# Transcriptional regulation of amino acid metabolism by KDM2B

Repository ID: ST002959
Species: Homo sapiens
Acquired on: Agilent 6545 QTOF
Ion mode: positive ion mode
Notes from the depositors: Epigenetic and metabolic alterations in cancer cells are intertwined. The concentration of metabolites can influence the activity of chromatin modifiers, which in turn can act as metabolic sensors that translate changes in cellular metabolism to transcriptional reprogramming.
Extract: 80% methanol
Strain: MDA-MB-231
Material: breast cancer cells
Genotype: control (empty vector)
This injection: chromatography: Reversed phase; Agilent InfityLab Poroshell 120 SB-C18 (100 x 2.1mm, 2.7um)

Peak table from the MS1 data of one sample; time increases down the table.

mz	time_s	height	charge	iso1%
86.0968	1074	4.8e5	-	-
666.5335	1074	4.0e5	-	-
811.7935	1074	2.8e5	-	-
321.2392	1074	2.4e5	-	-
631.4962	1074	2.4e5	-	-
231.2131	1074	2.3e5	-	-
90.0916	1074	2.0e5	-	-
455.3117	1074	1.7e5	-	-
323.3051	1074	1.5e5	-	-
588.5563	1075	1.1e6	1	44
470.4746	1075	7.6e5	-	-
610.6224	1075	6.3e5	-	-
354.3355	1075	5.9e5	1	30
300.2886	1075	5.2e5	-	-
242.2108	1075	5.0e5	-	-
367.3351	1075	4.1e5	1	37
508.4203	1075	3.5e5	-	-
108.0808	1075	1.7e5	-	-
349.2575	1076	6.8e5	-	-
468.4573	1076	4.7e5	-	-
332.2509	1076	4.6e5	-	-
862.7528	1076	3.5e5	-	-
687.5575	1076	2.2e5	-	-
269.2580	1076	1.7e5	-	-
445.4252	1076	4.5e5	-	-
139.0417	1076	1.6e5	-	-
243.1944	1076	1.6e5	-	-
163.1325	1077	2.0e5	-	-
371.3695	1078	5.9e5	-	-
353.3402	1078	5.1e5	-	-
370.3668	1078	4.1e5	-	-
863.7525	1078	2.8e5	-	-
450.3560	1078	2.6e5	-	-
493.4076	1078	2.5e5	-	-
406.3031	1078	2.2e5	-	-
216.1590	1078	6.7e5	-	-
403.3515	1078	3.5e5	1	40
215.1635	1078	2.7e5	-	-
130.1588	1079	5.3e5	-	-
549.4895	1079	1.7e5	-	-
103.1312	1080	1.5e6	-	-
492.4041	1080	8.3e5	-	-
89.1157	1080	4.5e5	-	-
730.4509	1080	4.2e5	1	47
520.4355	1080	2.1e5	-	-
397.3667	1080	1.7e5	-	-
386.3039	1081	6.8e5	-	-
400.3777	1081	2.7e5	-	-
567.5712	1082	8.3e5	-	-
383.3505	1082	4.0e5	-	-
351.2886	1082	1.8e5	-	-
444.4214	1083	1.4e6	-	-
571.5289	1083	1.2e6	1	48
478.3886	1083	1.1e6	-	-
672.5641	1083	9.1e5	-	-
436.4323	1083	7.9e5	-	-
545.4771	1083	7.9e5	-	-
587.5482	1083	6.3e5	-	-
528.4680	1083	5.5e5	-	-
810.7906	1083	4.5e5	-	-
455.4640	1083	4.5e5	-	-
506.4202	1083	4.4e5	1	42
536.1643	1083	4.2e5	1	47
638.6541	1083	2.6e5	-	-
410.3885	1083	2.4e5	-	-
980.7970	1083	2.0e5	-	-
326.3409	1083	1.6e5	-	-
476.4124	1083	1.3e6	1	35
454.4425	1083	7.9e5	-	-
376.3416	1083	5.3e5	1	25
239.2362	1083	5.2e5	1	16
324.3249	1083	5.1e5	-	-
374.3055	1083	4.6e5	-	-
94.0654	1083	3.1e5	-	-
431.2080	1083	2.9e5	-	-
414.4294	1083	2.8e5	-	-
595.6029	1083	1.9e5	-	-
287.2360	1083	1.8e5	-	-
90.0552	1083	1.6e5	-	-
413.4082	1084	2.2e5	-	-
361.3121	1085	3.0e5	-	-
706.6015	1085	7.5e5	-	-
509.3729	1085	5.5e5	1	38
401.3806	1085	4.6e5	-	-
383.3983	1085	3.8e5	-	-
673.5648	1085	3.7e5	1	41
928.8353	1085	3.6e5	1	84
546.4786	1085	3.2e5	-	-
548.4869	1085	2.8e5	-	-
270.2782	1085	2.6e5	-	-
914.8188	1085	2.2e5	1	75
556.5291	1085	2.0e5	1	35
527.4666	1086	1.3e6	-	-
708.5952	1086	6.4e5	1	57
902.8170	1086	5.6e5	1	83
256.2260	1086	5.2e5	-	-
705.5852	1086	3.0e5	-	-
437.4351	1086	2.6e5	-	-
117.0910	1086	1.9e5	-	-
437.2234	1086	1.8e5	-	-
573.5309	1086	1.7e5	-	-
409.3845	1087	7.5e5	-	-
408.3671	1087	6.5e5	-	-
267.2672	1087	6.0e5	-	-
135.0802	1087	3.7e5	-	-
425.3801	1087	3.6e5	-	-
628.1942	1087	2.5e5	1	59
144.1380	1087	1.6e5	-	-
452.3933	1087	1.1e6	1	26
479.3924	1087	4.9e5	1	19
269.2465	1087	2.6e5	-	-
173.0282	1087	1.9e5	-	-
286.2731	1087	1.8e5	-	-
229.0549	1087	1.6e5	-	-
638.5350	1088	4.6e5	-	-
365.2693	1088	3.0e5	-	-
467.4635	1088	2.6e5	-	-
504.4427	1088	2.4e5	-	-
333.2434	1088	1.6e5	-	-
441.4110	1089	1.1e6	-	-
628.4968	1089	7.8e5	1	32
349.2574	1089	6.5e5	-	-
707.6043	1089	4.7e5	-	-
523.4200	1089	3.2e5	1	31
630.5647	1089	1.7e5	-	-
123.0470	1089	5.2e5	-	-
354.3355	1090	6.9e5	1	35
405.2987	1090	5.7e5	-	-
550.6276	1090	2.6e5	-	-
716.5515	1090	1.8e5	-	-
594.6011	1092	7.7e5	-	-
760.5826	1092	2.4e5	-	-
461.3608	1092	2.1e5	-	-
567.4973	1093	6.4e5	-	-
429.4388	1093	6.3e5	-	-
593.4408	1093	1.9e5	2	70
117.1021	1093	1.8e5	-	-
615.4552	1093	1.8e5	2	98
637.4675	1093	1.7e5	2	56
551.5514	1093	1.7e5	1	43
91.0393	1094	2.7e5	-	-
318.2998	1094	2.7e5	-	-
256.2630	1094	3.2e5	-	-
483.3468	1094	2.6e5	1	27
904.8211	1094	2.3e5	-	-
639.5382	1094	2.1e5	-	-
549.4148	1094	1.7e5	2	66
689.5735	1094	1.6e5	-	-
332.2512	1096	4.4e5	-	-
205.1614	1096	2.9e5	-	-
632.5618	1096	1.7e5	-	-
388.3410	1096	2.3e5	-	-
407.2773	1096	1.5e5	-	-
403.2499	1097	8.8e5	1	25
459.3005	1097	3.5e5	1	30
522.4362	1097	3.2e5	-	-
489.3122	1097	2.5e5	-	-
369.3510	1097	2.2e5	1	28
412.2493	1097	1.6e5	-	-
401.3405	1099	1.2e6	1	24
355.2514	1099	2.7e5	-	-
297.2776	1101	5.1e5	1	19
270.2782	1101	4.2e5	-	-
658.5245	1101	2.6e5	-	-
328.3196	1102	2.3e5	1	34
283.2627	1103	1.1e6	1	20
300.2887	1103	3.3e5	1	19
401.3805	1105	2.1e5	-	-
308.2938	1107	4.1e5	-	-
408.3670	1107	1.7e5	-	-
547.3978	1108	1.9e5	-	-
532.4390	1108	2.2e5	-	-
452.3934	1108	2.0e5	-	-
134.0351	1109	2.2e5	-	-
182.0408	1109	1.7e5	-	-
153.0048	1110	5.5e5	-	-
177.0065	1111	8.3e5	-	-
190.0379	1111	2.4e5	-	-
278.9694	1111	1.6e5	-	-
374.3257	1112	3.7e5	-	-
213.1840	1112	2.2e5	-	-
209.0328	1112	1.6e5	-	-
201.0057	1113	2.5e5	-	-
103.0068	1113	5.6e5	-	-
144.9803	1113	2.4e5	-	-
84.9601	1114	8.0e5	-	-
125.9860	1114	6.1e5	-	-
158.0121	1115	1.6e6	-	-
150.0150	1115	6.3e5	-	-
246.9431	1115	1.7e5	-	-
83.0608	1115	1.7e5	-	-
120.9793	1115	1.0e6	-	-
138.9828	1117	2.4e5	-	-
162.0055	1117	1.7e5	-	-
168.9797	1119	7.8e5	-	-
199.0104	1122	6.6e5	-	-
262.9150	1122	2.7e5	-	-
294.9411	1124	2.6e5	-	-
195.0172	1124	1.9e5	-	-
174.9749	1125	4.8e5	-	-
112.9997	1126	1.9e5	-	-
172.9782	1126	7.8e5	-	-
104.0754	1126	4.1e5	-	-
91.0564	1128	5.8e5	-	-
129.1384	1129	1.6e5	-	-
126.9813	1130	5.5e5	-	-
131.9610	1130	3.5e5	-	-
131.1539	1131	7.7e5	-	-
171.9784	1131	3.5e5	-	-
128.9794	1133	2.5e5	-	-
136.0615	1133	4.0e5	-	-
141.0499	1135	2.8e5	-	-
143.1538	1135	3.8e5	-	-
218.1645	1136	2.2e5	-	-
192.0079	1137	8.8e5	-	-
139.0540	1137	3.9e5	-	-
161.9973	1138	1.8e5	-	-
205.9872	1140	8.4e5	-	-
399.1288	1141	2.2e5	2	31
192.1570	1141	1.8e5	-	-
398.8775	1142	1.9e5	-	-
98.9844	1142	1.4e6	-	-
239.9918	1142	1.8e5	-	-
117.1385	1143	3.2e5	-	-
191.1535	1144	1.3e6	-	-
162.9886	1145	1.1e6	-	-
160.9895	1146	6.3e5	-	-
310.9135	1146	2.6e5	1	14
592.9404	1146	2.1e5	-	-
278.8874	1146	1.9e5	-	-
193.1694	1146	1.5e5	-	-
154.9553	1146	9.0e5	-	-
156.9522	1146	2.8e5	-	-
399.3788	1146	1.7e5	-	-
177.1379	1147	7.4e5	-	-
130.9625	1147	2.7e5	-	-
569.9129	1147	1.6e5	-	-
145.1694	1149	2.9e5	-	-
165.9875	1149	5.7e5	-	-
295.9273	1149	3.2e5	-	-
153.0332	1149	2.8e5	-	-
127.9791	1150	7.2e5	-	-
182.0228	1151	9.9e5	-	-
194.1171	1152	4.0e5	-	-
152.0082	1152	2.3e5	-	-
125.0388	1154	4.5e5	-	-
104.1071	1155	5.1e5	-	-
114.0549	1156	2.5e5	-	-
232.1798	1158	9.3e5	1	17
90.0916	1160	3.7e5	-	-
114.0913	1162	2.6e5	-	-
123.0552	1165	1.2e6	-	-
130.9873	1165	2.5e5	-	-
119.9866	1167	2.5e5	-	-
145.9894	1167	2.4e5	-	-
606.9185	1167	1.7e5	-	-
185.9734	1170	4.8e5	-	-
294.9191	1171	7.3e5	-	-
149.9971	1174	3.8e5	-	-
309.9061	1174	2.3e5	-	-
187.9703	1176	1.7e5	-	-
205.0024	1176	4.0e5	-	-
194.0069	1178	5.9e5	-	-
171.0331	1178	5.5e5	-	-
172.0319	1178	5.0e5	-	-
114.0549	1181	2.6e5	-	-
272.9164	1185	1.7e5	-	-
308.8981	1185	2.8e5	-	-
168.0073	1187	2.8e5	-	-
161.9809	1188	5.8e5	-	-
114.0913	1195	2.4e5	-	-
280.9036	1195	2.1e5	-	-
271.9081	1196	1.5e5	-	-
114.0548	1197	2.3e5	-	-
145.0491	1216	3.9e5	-	-
91.0393	1225	2.0e5	-	-
90.0916	1241	2.8e5	-	-
146.0806	1244	1.6e5	-	-
145.9894	1255	1.7e5	-	-
90.0552	1259	3.0e5	-	-
90.0916	1265	2.8e5	-	-
90.0916	1279	2.8e5	-	-
162.9684	1301	1.6e5	-	-
104.1071	1311	3.3e5	-	-
90.0917	1312	3.1e5	-	-
104.1072	1351	4.2e5	-	-
90.0552	1354	2.7e5	-	-
100.1122	1385	5.1e5	-	-
158.0960	1385	3.8e5	-	-
136.0213	1388	4.0e5	-	-
464.3718	1391	4.8e5	-	-
213.1589	1391	2.0e5	-	-
90.0916	1392	2.8e5	-	-
136.9891	1404	3.8e5	-	-
136.0615	1413	3.2e5	-	-
149.0119	1421	2.5e5	-	-
90.0553	1448	2.7e5	-	-
145.0492	1454	2.6e5	-	-
90.0916	1456	2.5e5	-	-
90.0552	1477	2.3e5	-	-
148.9757	1484	2.1e5	-	-
90.0553	1485	2.5e5	-	-
144.9970	1488	2.5e5	-	-
149.0119	1488	2.4e5	-	-
136.9529	1488	3.8e5	-	-
145.0491	1492	2.7e5	-	-
144.9970	1507	2.5e5	-	-
145.0492	1525	2.6e5	-	-
149.0119	1533	2.2e5	-	-
145.0491	1535	2.4e5	-	-
149.0119	1542	2.3e5	-	-
90.0553	1544	2.6e5	-	-
136.9890	1573	3.1e5	-	-
148.9757	1574	2.2e5	-	-
149.0119	1586	2.2e5	-	-
136.0213	1618	3.3e5	-	-
136.9529	1637	3.4e5	-	-
148.9757	1652	2.4e5	-	-
149.0119	1658	2.4e5	-	-
90.0917	1659	3.0e5	-	-
149.0119	1679	2.3e5	-	-
90.0553	1690	2.6e5	-	-
148.9757	1690	2.2e5	-	-
136.9529	1733	3.3e5	-	-
90.0553	1741	2.4e5	-	-
148.9757	1746	2.2e5	-	-
149.0119	1749	2.4e5	-	-
136.9529	1772	3.4e5	-	-
136.9894	1777	3.0e5	-	-
90.0917	1786	2.4e5	-	-
